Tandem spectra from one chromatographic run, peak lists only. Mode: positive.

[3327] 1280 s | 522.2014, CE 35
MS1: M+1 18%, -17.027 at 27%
486.9097=999 324.8427=587 504.7042=549 503.7200=151 500.4622=65
493.3148=63 484.1277=57 423.9777=54 396.2650=44 426.8726=38
475.9942=34 450.6709=26 280.1900=26 351.1429=23

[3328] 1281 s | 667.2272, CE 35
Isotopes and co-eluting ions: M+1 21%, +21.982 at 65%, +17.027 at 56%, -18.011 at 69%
631.1514=999 421.0574=474 410.7121=418 480.2152=350

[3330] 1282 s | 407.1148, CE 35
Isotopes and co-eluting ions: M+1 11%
215.0872=999 307.1948=350 389.3791=224 347.1755=80 397.7036=47
359.3665=47 388.7325=46 347.7875=44 261.2193=40 371.3129=34
357.3478=28 292.2082=24 341.2152=20

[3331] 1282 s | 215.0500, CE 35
197.0583=999 208.8916=68 155.0644=57 158.9533=55 114.9538=27
205.1907=27

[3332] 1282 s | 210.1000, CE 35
175.0784=999 193.0241=957

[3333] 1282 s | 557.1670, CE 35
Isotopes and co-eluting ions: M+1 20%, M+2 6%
365.1721=999 527.7441=168 215.0840=141 441.0734=89 539.1826=75
427.2726=73 394.2393=68 457.3199=56 538.4058=48 497.5292=37
547.3356=30

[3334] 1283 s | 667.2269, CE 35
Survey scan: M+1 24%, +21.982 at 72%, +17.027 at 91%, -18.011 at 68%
613.3928=999 475.3180=947 571.0774=626 594.8102=368 629.5153=229

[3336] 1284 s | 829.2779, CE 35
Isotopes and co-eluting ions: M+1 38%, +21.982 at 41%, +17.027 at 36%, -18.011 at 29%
664.8389=999 649.2310=968 271.1932=537 789.8613=517 466.2858=516
731.4573=444 342.1667=306 738.8705=274

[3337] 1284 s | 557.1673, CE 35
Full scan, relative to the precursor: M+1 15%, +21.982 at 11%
365.2854=999 539.1147=210 215.0345=176 226.8082=37 540.4800=32
437.0746=29 356.2545=25

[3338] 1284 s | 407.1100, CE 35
215.0889=999 347.1573=436 389.2114=295 226.0700=110 306.8945=106
371.1562=106 245.0167=102 400.4712=90 371.8416=84 289.0279=59
203.0849=41 207.2000=41 386.9415=37 234.9791=33

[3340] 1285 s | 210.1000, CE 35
192.7731=999 175.0005=777

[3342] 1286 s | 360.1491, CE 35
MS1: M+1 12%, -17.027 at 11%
324.9321=999 342.1119=181 343.0260=113 288.7235=27 271.0446=25

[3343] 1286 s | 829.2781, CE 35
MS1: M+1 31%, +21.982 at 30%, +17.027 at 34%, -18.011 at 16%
527.5489=999 797.1563=924 793.0439=891 694.3351=791 733.4276=685
417.9207=562 753.7938=516

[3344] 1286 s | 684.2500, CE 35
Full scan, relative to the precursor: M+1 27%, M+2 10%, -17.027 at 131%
650.5336=999 636.5021=655 647.7685=459 419.4356=370 342.1606=288

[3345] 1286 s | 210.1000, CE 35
175.0367=999 193.0639=951 168.9565=24

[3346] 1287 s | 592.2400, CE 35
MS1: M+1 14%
349.0766=999 331.1022=591 366.9517=215 574.6207=164 366.1735=147
511.2057=127 556.6244=89 573.3598=85 493.2222=68 538.9446=55
326.2210=53 472.9183=49 348.2430=37 460.6504=37

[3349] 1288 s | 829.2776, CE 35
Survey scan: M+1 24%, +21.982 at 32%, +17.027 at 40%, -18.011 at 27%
818.6236=999 703.2138=732

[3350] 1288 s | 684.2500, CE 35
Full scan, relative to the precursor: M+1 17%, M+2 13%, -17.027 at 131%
341.4039=999 486.7501=361 529.8929=336

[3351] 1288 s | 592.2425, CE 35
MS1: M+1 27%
348.8122=999 331.1155=404 531.6752=281 539.1359=234 574.7470=230
510.7382=228 556.5703=218 562.4510=136 186.9875=108 364.8358=105
476.3811=102 493.7479=89 538.2150=75 205.2343=73

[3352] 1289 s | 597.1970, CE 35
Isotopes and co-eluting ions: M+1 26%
389.1871=999 393.2275=199 551.3135=102 559.0428=88 390.0801=86
552.2448=49 347.2374=46 500.9759=38 560.8568=33 439.1498=26
561.6531=25 578.2409=23

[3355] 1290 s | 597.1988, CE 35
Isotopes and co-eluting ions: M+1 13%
389.1182=999 551.2088=219 393.3327=154 558.9184=115 560.8542=61
390.3224=42 552.3063=42 231.2387=36 578.2288=34 434.7436=29
394.3621=28 274.2154=25 515.3963=22

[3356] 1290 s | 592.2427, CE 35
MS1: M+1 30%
331.1051=999 349.1982=839 556.4833=514 377.0161=200 574.3864=142
490.2021=124 366.7645=122 262.1577=73

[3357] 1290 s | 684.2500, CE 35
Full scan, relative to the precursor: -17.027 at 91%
666.3699=999 648.0340=319 325.1254=272 648.8655=137 667.1719=121
594.2986=79 467.6734=78 435.0615=66 605.0849=61 624.0616=41
645.7567=37 618.2169=35

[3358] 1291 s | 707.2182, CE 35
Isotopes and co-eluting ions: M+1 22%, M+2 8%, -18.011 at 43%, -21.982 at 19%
365.1489=999 452.4683=915 690.5688=327

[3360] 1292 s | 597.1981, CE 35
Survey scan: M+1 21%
389.1606=999 393.2061=114 552.3442=34 439.1297=28 551.5196=24

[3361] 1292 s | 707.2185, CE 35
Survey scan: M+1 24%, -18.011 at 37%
365.3113=999 366.3419=425 696.8285=147 687.9603=144 274.8319=68
441.4785=64 527.3383=59 591.4363=37 489.9962=29 527.9930=23
654.4155=22

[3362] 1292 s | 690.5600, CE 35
527.8839=999 357.8681=272 509.3274=246 528.8100=245 631.7676=235
654.7193=227 559.0345=217 571.0163=212 349.3423=185 347.0359=176
511.4322=161 630.5394=142 203.0742=130 535.7775=109

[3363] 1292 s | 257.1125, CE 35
240.0384=999 124.9332=72

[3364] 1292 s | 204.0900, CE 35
167.9295=999 186.1242=723 113.9603=581 158.1031=482 156.0777=341
126.0627=275 137.8396=229 187.0142=215 150.0584=160 143.9891=151
145.0261=146 96.0648=85 175.8641=57 98.9574=51

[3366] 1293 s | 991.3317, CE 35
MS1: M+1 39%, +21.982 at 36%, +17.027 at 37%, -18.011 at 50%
794.7739=999 871.4631=822 443.2708=570

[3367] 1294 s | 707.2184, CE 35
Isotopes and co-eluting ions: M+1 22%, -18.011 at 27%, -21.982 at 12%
366.1005=999 387.9291=594 365.1834=440 407.9387=411 657.3984=390
500.6883=232 610.0352=139 651.7098=101

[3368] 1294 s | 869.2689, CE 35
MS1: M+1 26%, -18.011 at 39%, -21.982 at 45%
274.8823=999 850.9062=641 258.2684=457 526.7355=378 770.7961=233
480.9474=130

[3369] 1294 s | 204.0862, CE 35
167.9347=999 186.0588=774 113.9685=547 125.9286=452 143.9863=255
138.0301=237 158.1305=190 156.0426=185 163.0182=131 145.0059=122
95.8684=92 126.8438=84 96.9064=63 109.9327=34

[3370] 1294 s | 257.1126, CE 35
240.0832=999 125.0001=137 239.1135=64

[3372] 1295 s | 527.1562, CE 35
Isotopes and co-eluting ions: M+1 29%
365.2390=999 347.2657=334 467.3034=138 509.2267=99 468.2045=23

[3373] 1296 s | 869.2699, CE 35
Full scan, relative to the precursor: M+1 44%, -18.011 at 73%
527.3478=999 710.6257=902 647.2757=715

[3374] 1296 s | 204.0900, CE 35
167.9876=999 185.9896=675 113.9172=439 143.9377=331 158.0726=295
125.9928=288 137.9829=217 95.9255=169 156.0503=163 162.9477=135
144.9834=128 150.0603=108 187.0191=62 162.0803=45

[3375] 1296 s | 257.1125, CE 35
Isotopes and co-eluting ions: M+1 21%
240.1841=999 124.9494=82

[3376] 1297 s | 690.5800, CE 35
528.3732=999 510.1754=408 527.3057=349 348.2335=317 630.3674=243
347.1943=133 603.3168=132 367.3009=118 651.9695=110 662.2531=97
348.9390=88 570.4240=83 366.2750=73 438.1527=70

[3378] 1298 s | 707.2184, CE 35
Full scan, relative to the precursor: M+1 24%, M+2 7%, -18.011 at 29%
365.2408=999 662.2087=36

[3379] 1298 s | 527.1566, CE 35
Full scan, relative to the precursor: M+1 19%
365.2621=999 347.1669=252 467.4601=143 509.4685=53 366.1810=51
510.4024=41 468.4427=39 348.1620=38 402.4255=25 397.9850=24
479.5573=23 276.2364=22

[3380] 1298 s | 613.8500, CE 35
432.9255=999 523.2876=927 415.3109=862 443.4030=841 451.9003=627
577.8427=499 596.3378=498 457.1481=227 515.5158=197 566.7444=197
346.0499=197 405.1407=166 493.9179=151 370.2137=133

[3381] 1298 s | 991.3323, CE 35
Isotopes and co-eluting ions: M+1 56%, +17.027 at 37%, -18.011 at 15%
648.8937=999 954.3948=603 829.5447=512 972.5399=392 843.0112=212

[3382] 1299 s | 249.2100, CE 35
172.9010=999 114.8548=408 231.0977=300 202.9762=291 174.8917=182
221.1309=66 176.1451=57 204.8491=57 194.0747=53 193.0290=50
149.0625=48 158.8940=43 190.8754=32 183.1689=22

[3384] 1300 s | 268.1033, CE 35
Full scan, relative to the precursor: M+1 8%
136.0049=999 152.0230=417

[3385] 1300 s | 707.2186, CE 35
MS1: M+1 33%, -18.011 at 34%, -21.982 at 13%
365.2575=999 691.5031=52 689.3868=37 399.0140=37 661.3533=35
587.7344=23 586.7155=22 670.6203=20

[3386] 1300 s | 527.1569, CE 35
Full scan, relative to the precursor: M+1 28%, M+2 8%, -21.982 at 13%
365.1669=999 347.1220=388 467.2726=134 509.4338=73 202.9327=47
276.1439=22

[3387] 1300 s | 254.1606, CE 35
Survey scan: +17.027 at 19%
195.0606=999 194.0982=654 237.1775=533 236.0965=81 212.1676=52
208.1998=25

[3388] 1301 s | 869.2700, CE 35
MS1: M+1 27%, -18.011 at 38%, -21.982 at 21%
706.5466=999 608.3632=963 689.0463=526 676.8644=203 771.2159=142

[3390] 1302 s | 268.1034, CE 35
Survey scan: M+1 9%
135.9936=999 152.0321=730

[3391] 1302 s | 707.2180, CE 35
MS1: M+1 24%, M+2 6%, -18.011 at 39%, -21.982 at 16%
365.2036=999 578.2090=56 561.2884=46 586.4271=27

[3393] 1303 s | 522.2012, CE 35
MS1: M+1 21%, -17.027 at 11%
486.7421=999 504.3984=997 324.7206=864 485.9352=290 342.2906=229
505.2014=180 476.0746=157 255.0399=96 396.1878=92 254.2511=92
288.8390=90 313.9512=74 487.3679=59 325.3665=58

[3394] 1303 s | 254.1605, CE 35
195.0844=999 194.0634=731 237.1645=514 236.0401=57 212.1496=37
220.2244=30

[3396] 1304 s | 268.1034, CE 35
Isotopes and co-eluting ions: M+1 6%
135.9251=999 151.9329=772

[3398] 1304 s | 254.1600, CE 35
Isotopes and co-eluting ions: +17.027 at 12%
195.0439=999 194.0659=553 237.1235=513 212.0848=39 236.0956=38
220.1378=34 226.2782=21

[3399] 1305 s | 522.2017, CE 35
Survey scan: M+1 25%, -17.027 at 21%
324.9997=999 504.6166=373 487.2857=363 504.0139=191 254.2376=181
227.1929=157 503.2984=147 399.2413=134 476.2574=109 290.1602=90
255.2821=80 473.7556=68 194.0716=57 242.2822=53

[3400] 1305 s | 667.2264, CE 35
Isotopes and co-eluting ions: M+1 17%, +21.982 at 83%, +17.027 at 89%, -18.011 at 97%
648.6141=999 592.2897=871 487.0941=672 529.1498=437 623.5474=379
410.2004=346 433.1707=306 467.2467=252 606.8884=230 574.6146=216
547.2742=214 505.1427=202 325.1448=156 459.2177=156

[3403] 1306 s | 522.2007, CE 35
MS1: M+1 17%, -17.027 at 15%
486.7133=999 324.9431=311 504.2474=233 254.1419=196 503.3371=169
342.9544=81 255.0942=73 514.4722=66 504.9856=63 476.3073=55
438.4475=54 452.0601=51 441.3074=48 359.9930=48

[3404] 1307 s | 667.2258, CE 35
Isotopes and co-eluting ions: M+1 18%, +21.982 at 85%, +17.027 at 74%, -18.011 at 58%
625.5176=999 649.0666=969 487.0187=627 636.8636=606 325.2168=459
502.3169=263 577.0696=206 504.2366=185

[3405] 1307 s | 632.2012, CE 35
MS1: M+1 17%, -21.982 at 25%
365.2131=999 290.1804=613 614.1265=104 485.4026=61 326.3943=54
347.3226=30

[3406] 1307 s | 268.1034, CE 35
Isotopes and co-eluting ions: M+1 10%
152.0132=999 152.9286=873 136.9671=640 135.9381=478 233.0031=92
262.8604=83 241.1434=55 192.8148=48 196.7762=35 251.0838=32
97.0845=29

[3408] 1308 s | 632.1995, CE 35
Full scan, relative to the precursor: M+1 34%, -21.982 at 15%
365.1099=999 290.0870=799 229.1994=33 288.1208=33

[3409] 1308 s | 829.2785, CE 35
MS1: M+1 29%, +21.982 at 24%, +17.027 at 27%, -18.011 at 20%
648.1097=999 810.2531=714 811.6167=584 812.5861=558 657.2098=552
511.0502=435 649.4440=360 695.2188=260 731.5678=244

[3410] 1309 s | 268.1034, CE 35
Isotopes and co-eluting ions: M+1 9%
152.9343=999 151.9349=617 135.9762=616 136.9973=590 251.2219=245
223.0814=80 233.0316=67 213.0736=30 154.9442=24 94.8792=22

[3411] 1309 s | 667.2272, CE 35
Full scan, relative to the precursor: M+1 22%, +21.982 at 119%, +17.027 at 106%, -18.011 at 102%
627.8592=999 486.8841=748 450.4334=495 611.0389=143

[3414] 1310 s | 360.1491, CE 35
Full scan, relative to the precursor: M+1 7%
325.0004=999 342.1356=103 342.9221=70 288.9021=36 162.9847=24

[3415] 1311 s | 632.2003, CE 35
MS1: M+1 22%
365.2667=999 290.1152=678 332.7433=49 399.3185=40 469.2493=36
613.6086=27 484.3400=25 586.4692=21

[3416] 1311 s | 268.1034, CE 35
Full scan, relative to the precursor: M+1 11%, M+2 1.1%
152.9953=999 151.9611=914 136.9872=865 135.9575=394 251.2633=217
222.9776=132 203.1427=47 241.2009=42 109.1095=29 249.1182=29
94.9013=28 156.8703=28 233.0070=28 205.0067=23

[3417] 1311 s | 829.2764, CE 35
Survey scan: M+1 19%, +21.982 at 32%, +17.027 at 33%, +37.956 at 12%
810.9210=999 789.8799=605 343.3243=429 535.9438=308

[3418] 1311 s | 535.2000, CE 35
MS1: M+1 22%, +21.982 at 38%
268.0332=999 514.3794=278 151.9538=251 384.0269=223 518.1305=115
476.1777=115 519.3580=114 487.0522=106 462.1864=104 387.2012=92
190.2138=76 379.0376=63 499.1964=54 517.4207=52

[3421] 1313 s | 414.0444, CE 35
324.0492=999 395.9591=506 301.2693=330 372.0258=83 395.2564=62
391.0567=58 367.9728=53 234.1226=33 349.9658=31 257.1287=23

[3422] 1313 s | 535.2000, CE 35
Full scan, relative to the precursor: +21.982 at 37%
268.0333=999 151.9922=477 523.6024=470 497.8911=416 517.2986=242
446.4891=232 383.8439=225 367.0511=211 508.4595=200 471.3021=198
444.8541=137 499.2979=131 512.0263=113 475.1619=110

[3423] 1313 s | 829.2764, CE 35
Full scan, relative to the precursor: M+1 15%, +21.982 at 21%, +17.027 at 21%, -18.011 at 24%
810.7377=999 556.2838=852 709.3348=801

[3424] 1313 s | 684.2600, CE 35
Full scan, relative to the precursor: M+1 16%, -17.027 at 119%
672.4584=999 577.8845=258 667.2754=231 486.0089=192 393.6641=189
504.3336=176 429.0971=139 638.0845=91 566.0992=91 596.6193=91
624.1631=73

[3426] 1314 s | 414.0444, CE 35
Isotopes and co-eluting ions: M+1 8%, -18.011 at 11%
324.1158=999 395.9078=204 301.1799=185 294.1297=118 378.1615=55
396.8978=40 306.2805=36 404.9822=30

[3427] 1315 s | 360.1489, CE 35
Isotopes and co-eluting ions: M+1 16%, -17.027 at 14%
325.1561=999 342.1754=200 162.9213=93 343.0125=72 345.8661=49
289.1815=40 180.0164=30

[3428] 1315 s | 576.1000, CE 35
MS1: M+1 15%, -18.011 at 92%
485.9001=999 276.0363=324 395.9488=242 319.2758=235 486.5526=203
567.4646=190 283.3077=171 456.0657=169 566.8292=125 290.1385=115
413.1248=100 540.4219=96 553.4241=94 306.8649=91

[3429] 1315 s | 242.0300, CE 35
200.8640=999 224.1529=186 232.9202=146 127.9675=118 220.9992=116
225.2613=93 143.8837=52 84.0089=51 123.0852=47 205.9113=32
152.1440=25

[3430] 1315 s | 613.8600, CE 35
602.4515=999 537.0024=624 469.4360=367 451.2416=326 549.5507=280
216.1335=120 493.3993=114 540.7625=73 596.4840=64 382.8412=63
496.9341=63 518.1884=47 211.9908=43

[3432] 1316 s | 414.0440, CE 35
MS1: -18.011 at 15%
324.0455=999 396.1503=231 301.2284=195 294.0267=112 302.2017=110
333.2835=95 254.3054=57 306.2747=55 170.7930=39 395.2097=29
295.9179=26 330.2677=24 384.4465=24 354.2680=22

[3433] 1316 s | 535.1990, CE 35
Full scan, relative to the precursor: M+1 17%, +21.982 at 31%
267.9482=999 526.9478=149 151.8440=130 355.2584=126 517.2672=112
502.5059=83 469.4383=80 384.0738=48 429.0330=44 489.1836=39
379.9056=38 415.2137=37 381.4401=33 444.9172=28

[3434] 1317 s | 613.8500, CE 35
570.1782=999 577.2200=674 569.0258=426 596.1622=342 432.8711=248
578.0248=169 452.3148=168 541.0969=163 521.9402=161 523.5317=122
488.0764=120 559.1638=116 325.0454=113 357.1527=113

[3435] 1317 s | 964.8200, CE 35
697.1763=999 630.3145=208 919.0340=179

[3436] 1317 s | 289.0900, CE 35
280.0285=999 271.0319=984 189.0709=771 215.1598=224 181.7924=104
253.2355=84 212.9301=66 127.0162=62 247.1610=59 216.7579=53
225.0884=50 248.0317=47 199.1140=36 207.1678=29

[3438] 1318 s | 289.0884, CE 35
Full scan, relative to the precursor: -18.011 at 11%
188.9267=999 271.3322=778 279.9644=365 275.2477=250 229.0567=231
208.1084=217 253.1159=184 214.9720=130 216.1941=93 280.9403=92
225.0239=80 213.8731=77 247.8009=73 193.1974=59

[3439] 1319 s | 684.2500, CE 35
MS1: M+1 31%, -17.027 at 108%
659.3680=999 341.2684=488 648.6597=477 431.3883=413 603.7949=379
455.2304=363 325.1366=332 522.3909=322 486.9172=242 528.2574=233
365.2917=215 666.3806=203 607.2203=185

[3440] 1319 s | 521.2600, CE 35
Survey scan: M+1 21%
254.2045=999 236.8862=58 502.7476=56 446.8312=38 254.8692=32
193.9528=28 441.7264=23 430.9585=23

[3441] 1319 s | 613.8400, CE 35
523.1459=999 433.1628=878 451.0163=770 576.9474=716 578.4340=690
602.2604=529 442.0883=356 421.2242=351 289.1032=332 325.0708=299
467.8065=260 496.0211=222 557.7072=199 586.6524=197

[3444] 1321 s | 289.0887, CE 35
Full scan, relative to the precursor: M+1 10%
189.1210=999 271.1414=759 280.1338=377 171.0900=215 126.8827=178
215.0873=163 261.0267=161 183.0696=88 225.1477=68 73.9209=66
173.0520=49 223.0768=36 202.1954=29 201.0641=25

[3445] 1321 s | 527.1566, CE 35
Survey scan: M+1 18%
365.2412=999 347.2585=263 467.1888=101 509.4136=56 508.5886=49
185.0020=36 411.1119=36 488.9594=30 182.1805=29 389.7975=25

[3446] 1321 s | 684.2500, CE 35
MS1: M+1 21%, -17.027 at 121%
671.1657=999 630.3445=778 587.3307=748 207.1234=697 341.1138=501
442.1006=481 528.1607=455 557.9805=445 222.0519=375 665.4672=375
270.1111=355 555.1983=336 325.2079=303 666.7781=217

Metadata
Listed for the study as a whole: food metagenome, blank sample
Acquired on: LTQ-FT (Thermo Fisher Scientific)
Sample: organism: food metagenome; food: Bread
Project: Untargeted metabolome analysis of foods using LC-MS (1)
